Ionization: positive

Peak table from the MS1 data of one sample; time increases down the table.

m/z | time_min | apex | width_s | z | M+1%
110.522 | 12.79 | 6.1e0 | 5 | - | -
512.430 | 12.80 | 1.8e1 | 5 | - | -
100.960 | 12.80 | 7.9e0 | 6 | - | -
429.319 | 12.82 | 2.7e1 | 11 | - | -
243.891 | 12.82 | 2.5e1 | 6 | - | -
409.355 | 12.82 | 7.1e0 | 2 | - | -
259.896 | 12.82 | 6.1e0 | 8 | - | -
115.966 | 12.83 | 3.0e1 | 9 | - | -
424.381 | 12.83 | 1.4e1 | 5 | - | -
110.518 | 12.83 | 7.1e0 | 6 | - | -
113.966 | 12.84 | 4.3e1 | 23 | - | -
145.958 | 12.84 | 1.8e1 | 5 | - | -
146.985 | 12.84 | 8.6e0 | 3 | - | -
195.988 | 12.84 | 7.1e0 | 4 | - | -
163.996 | 12.84 | 8.1e0 | 4 | - | -
223.990 | 12.85 | 2.0e1 | 4 | - | -
114.016 | 12.85 | 8.1e0 | 6 | - | -
241.887 | 12.86 | 3.5e1 | 9 | - | -
100.011 | 12.86 | 1.7e1 | 5 | - | -
243.887 | 12.87 | 2.6e1 | 3 | - | -
142.990 | 12.87 | 1.3e1 | 3 | - | -
165.988 | 12.88 | 2.0e1 | 18 | - | -
101.510 | 12.88 | 1.2e1 | 5 | - | -
284.915 | 12.89 | 1.3e1 | 6 | - | -
282.913 | 12.89 | 1.2e1 | 6 | - | -
128.954 | 12.90 | 1.7e1 | 10 | - | -
140.952 | 12.90 | 1.1e1 | 3 | - | -
130.968 | 12.91 | 1.3e1 | 15 | - | -
114.965 | 12.92 | 6.1e0 | 8 | - | -
124.957 | 12.93 | 8.1e0 | 8 | - | -
438.404 | 12.93 | 8.1e0 | 5 | - | -
115.964 | 12.94 | 2.9e1 | 5 | - | -
117.961 | 12.94 | 1.5e1 | 6 | - | -
102.089 | 12.94 | 1.1e1 | 6 | - | -
158.963 | 12.95 | 3.6e1 | 18 | - | -
137.965 | 12.97 | 1.6e1 | 6 | - | -
158.969 | 12.98 | 2.9e1 | 6 | - | -
245.882 | 12.98 | 1.7e1 | 7 | - | -
128.953 | 12.98 | 1.6e1 | 4 | - | -
114.015 | 12.98 | 7.1e0 | 7 | - | -
424.364 | 12.99 | 1.1e1 | 3 | - | -
159.979 | 13.01 | 8.1e0 | 3 | - | -
184.983 | 13.02 | 5.3e1 | 4 | - | -
112.517 | 13.02 | 3.0e1 | 18 | - | -
140.963 | 13.02 | 1.1e1 | 4 | - | -
101.009 | 13.02 | 9.1e0 | 13 | - | -
243.889 | 13.04 | 2.9e1 | 11 | - | -
282.910 | 13.05 | 7.1e0 | 5 | - | -
115.966 | 13.06 | 2.9e1 | 7 | - | -
100.011 | 13.06 | 2.2e1 | 10 | - | -
165.992 | 13.06 | 2.0e1 | 8 | - | -
145.951 | 13.07 | 2.4e1 | 2 | - | -
113.962 | 13.08 | 3.3e1 | 3 | - | -
140.956 | 13.08 | 1.3e1 | 6 | - | -
112.520 | 13.09 | 2.7e1 | 5 | - | -
117.962 | 13.09 | 1.5e1 | 6 | - | -
114.016 | 13.09 | 1.1e1 | 4 | - | -
101.073 | 13.11 | 1.8e1 | 12 | - | -
101.507 | 13.12 | 1.2e1 | 9 | - | -
163.980 | 13.12 | 8.1e0 | 4 | - | -
128.952 | 13.12 | 2.2e1 | 5 | - | -
165.985 | 13.12 | 1.9e1 | 4 | - | -
338.274 | 13.14 | 1.1e1 | 7 | - | -
341.279 | 13.14 | 1.0e1 | 3 | - | -
417.237 | 13.14 | 9.1e0 | 4 | - | -
149.955 | 13.14 | 6.3e0 | 8 | - | -
243.887 | 13.15 | 3.3e1 | 5 | - | -
100.956 | 13.15 | 9.1e0 | 4 | - | -
112.968 | 13.15 | 8.1e0 | 5 | - | -
110.521 | 13.15 | 6.1e0 | 9 | - | -
337.275 | 13.17 | 3.6e1 | 9 | - | -
178.992 | 13.17 | 8.8e0 | 4 | - | -
291.888 | 13.17 | 7.1e0 | 5 | - | -
115.965 | 13.17 | 3.0e1 | 12 | - | -
145.956 | 13.17 | 2.1e1 | 6 | - | -
313.905 | 13.18 | 1.0e1 | 5 | - | -
110.019 | 13.19 | 4.1e1 | 43 | - | -
101.510 | 13.19 | 1.1e1 | 5 | - | -
138.982 | 13.20 | 1.4e1 | 5 | - | -
223.990 | 13.21 | 1.9e1 | 6 | - | -
284.914 | 13.23 | 1.6e1 | 3 | - | -
154.966 | 13.23 | 1.5e1 | 7 | - | -
130.961 | 13.23 | 1.0e1 | 5 | - | -
241.885 | 13.24 | 3.0e1 | 19 | - | -
140.994 | 13.25 | 4.5e1 | 24 | - | -
245.882 | 13.25 | 2.0e1 | 7 | - | -
115.968 | 13.26 | 3.7e1 | 6 | - | -
100.014 | 13.26 | 1.5e1 | 7 | - | -
113.514 | 13.26 | 1.1e1 | 4 | - | -
101.505 | 13.27 | 1.2e1 | 9 | - | -
159.967 | 13.27 | 7.1e0 | 11 | - | -
100.012 | 13.28 | 2.2e1 | 16 | - | -
138.974 | 13.28 | 1.4e1 | 20 | - | -
182.971 | 13.28 | 4.5e1 | 3 | - | -
165.986 | 13.28 | 2.6e1 | 8 | - | -
125.973 | 13.28 | 1.2e1 | 6 | - | -
114.016 | 13.28 | 7.1e0 | 6 | - | -
223.992 | 13.31 | 2.2e1 | 3 | - | -
165.993 | 13.31 | 1.9e1 | 5 | - | -
243.888 | 13.33 | 3.8e1 | 9 | 1 | 28
117.960 | 13.33 | 1.0e1 | 5 | - | -
124.960 | 13.33 | 7.1e0 | 5 | - | -
337.280 | 13.35 | 3.9e1 | 7 | - | -
140.997 | 13.36 | 3.5e1 | 4 | - | -
101.074 | 13.36 | 2.1e1 | 17 | - | -
101.508 | 13.37 | 1.2e1 | 6 | - | -
182.967 | 13.38 | 4.1e1 | 6 | - | -
114.019 | 13.38 | 8.1e0 | 9 | - | -
244.888 | 13.38 | 8.1e0 | 4 | - | -
103.962 | 13.39 | 7.1e0 | 6 | - | -
154.973 | 13.39 | 2.0e1 | 6 | - | -
125.968 | 13.39 | 1.1e1 | 4 | - | -
526.428 | 13.39 | 1.0e1 | 5 | - | -
141.957 | 13.41 | 3.9e1 | 5 | - | -
158.966 | 13.42 | 2.8e1 | 5 | - | -
115.964 | 13.42 | 2.5e1 | 6 | - | -
165.990 | 13.44 | 2.2e1 | 8 | - | -
137.969 | 13.44 | 1.3e1 | 7 | - | -
465.265 | 13.45 | 2.4e1 | 4 | - | -
112.517 | 13.45 | 3.9e1 | 20 | - | -
140.960 | 13.45 | 9.7e0 | 4 | - | -
149.983 | 13.46 | 7.1e0 | 4 | - | -
417.250 | 13.47 | 1.5e1 | 3 | - | -
401.283 | 13.47 | 8.1e0 | 3 | - | -
145.956 | 13.48 | 2.6e1 | 18 | - | -
101.512 | 13.48 | 1.0e1 | 3 | - | -
112.965 | 13.48 | 9.1e0 | 5 | - | -
158.009 | 13.49 | 6.5e0 | 5 | - | -
110.517 | 13.50 | 7.1e0 | 5 | - | -
223.991 | 13.50 | 2.3e1 | 6 | - | -
113.966 | 13.51 | 3.3e1 | 34 | - | -
158.964 | 13.51 | 2.6e1 | 7 | - | -
443.334 | 13.51 | 1.2e1 | 4 | - | -
186.977 | 13.52 | 3.8e1 | 3 | - | -
156.986 | 13.52 | 1.2e1 | 5 | - | -
380.330 | 13.52 | 8.1e0 | 3 | - | -
140.959 | 13.54 | 1.2e1 | 4 | - | -
224.989 | 13.54 | 6.1e0 | 5 | - | -
113.014 | 13.55 | 3.2e1 | 4 | - | -
483.269 | 13.55 | 1.8e1 | 6 | - | -
421.350 | 13.55 | 7.1e0 | 5 | - | -
539.196 | 13.55 | 2.0e1 | 4 | - | -
408.366 | 13.55 | 1.1e1 | 4 | - | -
304.972 | 13.55 | 9.1e0 | 4 | - | -
541.202 | 13.56 | 1.0e1 | 7 | - | -
141.958 | 13.57 | 3.9e1 | 6 | - | -
165.987 | 13.58 | 2.1e1 | 5 | - | -
286.907 | 13.59 | 1.3e1 | 6 | - | -
117.960 | 13.60 | 1.3e1 | 4 | - | -
156.991 | 13.60 | 1.1e1 | 9 | - | -
100.959 | 13.60 | 9.1e0 | 4 | - | -
186.979 | 13.61 | 3.2e1 | 4 | - | -
138.977 | 13.62 | 1.9e1 | 5 | - | -
482.425 | 13.62 | 7.8e0 | 4 | - | -
506.267 | 13.64 | 7.1e0 | 4 | - | -
465.267 | 13.66 | 4.9e1 | 11 | - | -
447.252 | 13.66 | 3.6e1 | 6 | - | -
468.411 | 13.66 | 1.2e1 | 3 | - | -
399.320 | 13.66 | 1.0e1 | 4 | - | -
422.397 | 13.66 | 6.2e0 | 4 | - | -
834.618 | 13.66 | 1.3e1 | 5 | - | -
117.953 | 13.66 | 9.3e0 | 3 | - | -
182.969 | 13.67 | 4.0e1 | 13 | - | -
505.254 | 13.67 | 2.8e1 | 6 | - | -
438.391 | 13.67 | 1.1e1 | 4 | - | -
117.971 | 13.67 | 1.0e1 | 5 | - | -
149.955 | 13.67 | 6.2e0 | 5 | - | -
137.963 | 13.68 | 1.0e1 | 4 | - | -
313.900 | 13.68 | 9.1e0 | 3 | - | -
256.918 | 13.69 | 1.9e1 | 4 | - | -
112.517 | 13.70 | 3.6e1 | 8 | - | -
539.198 | 13.70 | 2.9e1 | 5 | - | -
100.962 | 13.70 | 1.1e1 | 5 | - | -
443.341 | 13.70 | 1.1e1 | 5 | - | -
570.457 | 13.70 | 1.1e1 | 4 | - | -
141.983 | 13.71 | 4.4e1 | 7 | - | -
115.966 | 13.71 | 3.4e1 | 41 | - | -
312.266 | 13.71 | 2.6e1 | 5 | - | -
125.967 | 13.71 | 1.3e1 | 6 | - | -
245.881 | 13.72 | 2.2e1 | 6 | - | -
483.272 | 13.72 | 1.4e1 | 5 | - | -
156.982 | 13.72 | 1.2e1 | 5 | - | -
564.548 | 13.72 | 7.0e0 | 8 | - | -
291.604 | 13.72 | 7.1e0 | 4 | - | -
448.260 | 13.73 | 1.1e1 | 4 | - | -
124.966 | 13.73 | 9.1e0 | 4 | - | -
178.989 | 13.73 | 8.1e0 | 9 | - | -
186.975 | 13.74 | 3.6e1 | 4 | - | -
241.887 | 13.74 | 3.1e1 | 15 | - | -
113.963 | 13.74 | 2.1e1 | 4 | - | -
337.278 | 13.74 | 1.7e1 | 3 | - | -
290.610 | 13.74 | 1.2e1 | 5 | - | -
746.564 | 13.74 | 1.1e1 | 5 | - | -
791.602 | 13.74 | 7.1e0 | 6 | - | -
312.261 | 13.75 | 2.9e1 | 8 | - | -
284.913 | 13.75 | 2.3e1 | 4 | - | -
101.508 | 13.76 | 1.9e1 | 13 | - | -
394.359 | 13.76 | 9.1e0 | 6 | - | -
313.903 | 13.77 | 1.0e1 | 4 | - | -
186.981 | 13.78 | 3.4e1 | 10 | - | -
100.959 | 13.78 | 1.2e1 | 7 | - | -
182.962 | 13.79 | 3.1e1 | 9 | - | -
158.960 | 13.79 | 1.8e1 | 5 | - | -
101.074 | 13.79 | 1.7e1 | 8 | - | -
114.016 | 13.79 | 1.3e1 | 6 | - | -
399.313 | 13.80 | 1.9e1 | 4 | - | -
747.565 | 13.81 | 9.7e0 | 3 | - | -
304.975 | 13.81 | 8.1e0 | 7 | - | -
243.886 | 13.82 | 4.6e1 | 28 | - | -
537.207 | 13.82 | 1.1e1 | 4 | - | -
578.193 | 13.82 | 6.1e0 | 4 | - | -
337.282 | 13.83 | 1.3e1 | 4 | - | -
707.504 | 13.83 | 7.1e0 | 6 | - | -
447.252 | 13.83 | 3.5e1 | 11 | - | -
146.979 | 13.83 | 6.1e0 | 7 | - | -
465.264 | 13.84 | 5.2e1 | 15 | - | -
113.964 | 13.84 | 2.2e1 | 12 | - | -
140.994 | 13.85 | 5.0e1 | 21 | - | -
117.961 | 13.86 | 1.6e1 | 6 | - | -
290.606 | 13.86 | 1.5e1 | 5 | - | -
137.967 | 13.86 | 1.2e1 | 5 | - | -
160.981 | 13.86 | 9.1e0 | 3 | - | -
448.258 | 13.86 | 8.1e0 | 5 | - | -
622.638 | 13.86 | 6.1e0 | 4 | - | -
182.968 | 13.87 | 3.6e1 | 7 | - | -
114.018 | 13.87 | 1.4e1 | 6 | - | -
584.480 | 13.87 | 7.1e0 | 5 | - | -
468.390 | 13.88 | 1.1e1 | 3 | - | -
125.969 | 13.88 | 1.0e1 | 5 | - | -
110.021 | 13.89 | 3.3e1 | 4 | - | -
110.017 | 13.90 | 2.1e1 | 4 | - | -
746.587 | 13.90 | 1.3e1 | 7 | - | -
795.538 | 13.90 | 8.1e0 | 6 | - | -
239.884 | 13.91 | 6.1e0 | 5 | - | -
243.886 | 13.92 | 4.5e1 | 8 | - | -
138.982 | 13.92 | 1.1e1 | 7 | - | -
102.093 | 13.93 | 1.1e1 | 5 | - | -
156.988 | 13.94 | 9.9e0 | 5 | - | -
154.972 | 13.94 | 1.4e1 | 5 | - | -
125.965 | 13.94 | 9.1e0 | 3 | - | -
158.959 | 13.95 | 1.6e1 | 6 | - | -
256.922 | 13.95 | 1.4e1 | 5 | - | -
528.433 | 13.95 | 7.1e0 | 4 | - | -
111.979 | 13.96 | 1.0e1 | 10 | - | -
207.017 | 13.96 | 7.1e0 | 7 | - | -
790.602 | 13.97 | 9.1e0 | 5 | - | -
438.397 | 13.99 | 1.4e1 | 7 | - | -
487.363 | 13.99 | 1.3e1 | 4 | - | -
634.657 | 13.99 | 8.1e0 | 4 | - | -
590.552 | 13.99 | 7.1e0 | 5 | - | -
484.385 | 13.99 | 6.7e0 | 6 | - | -
223.990 | 13.99 | 2.5e1 | 19 | - | -
146.983 | 13.99 | 1.0e1 | 4 | - | -
178.999 | 14.01 | 1.1e1 | 9 | - | -
114.019 | 14.01 | 9.1e0 | 12 | - | -
658.529 | 14.01 | 9.1e0 | 3 | - | -
110.970 | 14.01 | 7.1e0 | 2 | - | -
834.615 | 14.03 | 1.6e1 | 5 | - | -
746.555 | 14.03 | 1.0e1 | 4 | - | -
618.581 | 14.03 | 6.1e0 | 4 | - | -
244.886 | 14.04 | 1.2e1 | 6 | - | -
378.361 | 14.05 | 9.1e0 | 6 | - | -
313.904 | 14.05 | 8.1e0 | 4 | - | -
113.016 | 14.05 | 3.8e1 | 87 | - | -
165.989 | 14.05 | 2.0e1 | 8 | - | -
282.912 | 14.05 | 9.1e0 | 4 | - | -
399.314 | 14.06 | 1.8e1 | 3 | - | -
186.978 | 14.07 | 3.4e1 | 7 | - | -
795.534 | 14.07 | 1.1e1 | 5 | - | -
337.280 | 14.07 | 1.0e1 | 6 | - | -
140.997 | 14.08 | 4.7e1 | 18 | - | -
145.953 | 14.08 | 2.9e1 | 5 | - | -
478.443 | 14.08 | 8.5e0 | 3 | - | -
241.884 | 14.10 | 2.4e1 | 10 | - | -
438.387 | 14.10 | 1.0e1 | 4 | - | -
245.888 | 14.10 | 2.8e1 | 4 | - | -
115.966 | 14.12 | 3.2e1 | 11 | - | -
466.417 | 14.12 | 1.4e1 | 4 | 1 | 43
100.961 | 14.12 | 1.1e1 | 9 | - | -
101.970 | 14.12 | 9.1e0 | 8 | - | -
158.964 | 14.13 | 2.2e1 | 4 | - | -
256.912 | 14.13 | 1.4e1 | 4 | - | -
408.374 | 14.13 | 8.3e0 | 7 | - | -
101.506 | 14.14 | 2.0e1 | 6 | - | -
594.584 | 14.14 | 7.1e0 | 4 | - | -
142.993 | 14.15 | 2.4e1 | 9 | - | -
101.074 | 14.16 | 2.2e1 | 8 | - | -
378.346 | 14.16 | 1.1e1 | 5 | - | -
703.555 | 14.16 | 7.1e0 | 7 | - | -
422.384 | 14.16 | 1.7e1 | 4 | - | -
534.500 | 14.16 | 1.1e1 | 5 | - | -
588.544 | 14.16 | 1.1e1 | 2 | - | -
568.588 | 14.16 | 1.0e1 | 7 | - | -
279.236 | 14.18 | 1.9e1 | 7 | - | -
526.435 | 14.18 | 1.4e1 | 5 | - | -
532.486 | 14.18 | 7.1e0 | 6 | - | -
702.539 | 14.19 | 1.4e1 | 4 | - | -
438.394 | 14.19 | 1.4e1 | 3 | - | -
401.285 | 14.19 | 6.8e0 | 4 | - | -
141.958 | 14.20 | 2.6e1 | 3 | - | -
137.969 | 14.20 | 1.5e1 | 7 | - | -
125.972 | 14.20 | 8.8e0 | 4 | - | -
223.990 | 14.21 | 3.1e1 | 17 | - | -
144.988 | 14.21 | 1.7e1 | 5 | - | -
112.518 | 14.21 | 4.2e1 | 34 | - | -
566.575 | 14.21 | 8.0e0 | 2 | - | -
291.895 | 14.22 | 1.0e1 | 4 | - | -
161.977 | 14.22 | 9.7e0 | 7 | - | -
114.013 | 14.22 | 9.1e0 | 14 | - | -
492.446 | 14.23 | 1.1e1 | 4 | - | -
546.512 | 14.23 | 7.1e0 | 5 | - | -
142.989 | 14.25 | 2.0e1 | 4 | - | -
494.812 | 14.25 | 9.1e0 | 5 | - | -
138.977 | 14.26 | 1.5e1 | 3 | - | -
145.958 | 14.27 | 3.3e1 | 11 | - | -
564.566 | 14.27 | 7.1e0 | 5 | - | -
256.920 | 14.27 | 1.6e1 | 4 | - | -
454.446 | 14.27 | 8.8e0 | 4 | - | -
100.012 | 14.28 | 2.9e1 | 45 | - | -
141.981 | 14.29 | 3.9e1 | 4 | - | -
241.886 | 14.29 | 2.7e1 | 4 | - | -
602.570 | 14.29 | 9.1e0 | 3 | - | -
140.994 | 14.30 | 4.2e1 | 12 | - | -
138.980 | 14.30 | 1.6e1 | 4 | - | -
594.607 | 14.32 | 1.1e1 | 7 | - | -
149.030 | 14.32 | 8.6e0 | 6 | - | -
608.629 | 14.32 | 7.1e0 | 5 | - | -
534.521 | 14.32 | 6.1e0 | 3 | - | -
592.593 | 14.32 | 1.1e1 | 4 | - | -
185.992 | 14.32 | 9.1e0 | 4 | - | -
537.497 | 14.32 | 7.9e0 | 2 | - | -
138.975 | 14.33 | 1.3e1 | 8 | - | -
506.468 | 14.34 | 1.2e1 | 4 | - | -
539.204 | 14.34 | 1.1e1 | 4 | - | -
568.568 | 14.35 | 1.0e1 | 4 | - | -
115.965 | 14.36 | 2.8e1 | 15 | - | -
422.384 | 14.36 | 1.5e1 | 8 | - | -
578.564 | 14.36 | 1.4e1 | 6 | - | -
630.600 | 14.36 | 1.0e1 | 5 | - | -
112.517 | 14.37 | 4.1e1 | 20 | - | -
156.992 | 14.37 | 1.2e1 | 12 | - | -
526.431 | 14.38 | 1.4e1 | 4 | - | -
596.633 | 14.38 | 9.1e0 | 7 | - | -
746.569 | 14.38 | 7.1e0 | 6 | - | -
140.995 | 14.39 | 4.5e1 | 5 | - | -
182.967 | 14.39 | 3.8e1 | 5 | - | -
142.991 | 14.39 | 2.5e1 | 8 | - | -
100.959 | 14.39 | 1.1e1 | 4 | - | -
186.980 | 14.40 | 3.2e1 | 3 | - | -
562.534 | 14.40 | 1.1e1 | 7 | - | -
639.134 | 14.40 | 8.1e0 | 7 | - | -
125.968 | 14.41 | 7.1e0 | 7 | - | -
590.576 | 14.42 | 1.1e1 | 7 | - | -
480.457 | 14.43 | 1.5e1 | 4 | - | -
462.402 | 14.43 | 6.1e0 | 4 | - | -
101.013 | 14.43 | 1.1e1 | 4 | - | -
478.439 | 14.43 | 9.1e0 | 8 | - | -
618.589 | 14.43 | 8.9e0 | 5 | - | -
466.265 | 14.44 | 1.7e1 | 4 | - | -
646.610 | 14.44 | 9.5e0 | 3 | - | -
100.964 | 14.44 | 9.1e0 | 4 | - | -
128.950 | 14.44 | 7.1e0 | 7 | - | -
270.094 | 14.45 | 1.8e1 | 8 | - | -
102.092 | 14.45 | 7.8e0 | 8 | - | -
187.976 | 14.45 | 7.1e0 | 4 | - | -
539.196 | 14.46 | 2.5e1 | 6 | - | -
144.982 | 14.46 | 1.3e1 | 6 | - | -
101.507 | 14.46 | 1.3e1 | 5 | - | -
113.968 | 14.46 | 1.2e1 | 5 | - | -
534.503 | 14.46 | 9.1e0 | 3 | - | -
448.269 | 14.47 | 2.0e1 | 4 | - | -
101.959 | 14.47 | 7.0e0 | 6 | - | -
186.984 | 14.48 | 3.6e1 | 8 | - | -
552.558 | 14.48 | 1.8e1 | 4 | - | -
608.608 | 14.48 | 1.6e1 | 9 | - | -
182.190 | 14.48 | 1.2e1 | 5 | - | -
313.903 | 14.48 | 9.1e0 | 8 | - | -
140.998 | 14.49 | 4.8e1 | 3 | - | -
532.487 | 14.49 | 1.5e1 | 7 | - | -
146.980 | 14.49 | 8.1e0 | 5 | - | -
165.991 | 14.49 | 2.1e1 | 10 | - | -
286.912 | 14.49 | 1.8e1 | 4 | - | -
480.462 | 14.50 | 1.7e1 | 4 | - | -
145.959 | 14.51 | 2.3e1 | 4 | - | -
367.196 | 14.51 | 1.6e1 | 8 | - | -
632.603 | 14.51 | 1.1e1 | 4 | - | -
530.474 | 14.51 | 1.0e1 | 4 | - | -
494.474 | 14.52 | 1.7e1 | 8 | - | -
565.554 | 14.52 | 9.4e0 | 4 | - | -
182.966 | 14.53 | 4.3e1 | 11 | - | -
539.189 | 14.53 | 2.0e1 | 5 | - | -
422.393 | 14.53 | 9.1e0 | 4 | - | -
497.467 | 14.53 | 7.7e0 | 4 | - | -
140.995 | 14.54 | 4.1e1 | 2 | - | -
424.374 | 14.54 | 9.1e0 | 4 | - | -
142.990 | 14.54 | 2.4e1 | 5 | - | -
582.592 | 14.54 | 1.6e1 | 8 | - | -
554.570 | 14.54 | 1.3e1 | 8 | - | -
606.595 | 14.54 | 1.1e1 | 8 | - | -
574.539 | 14.54 | 9.1e0 | 6 | - | -
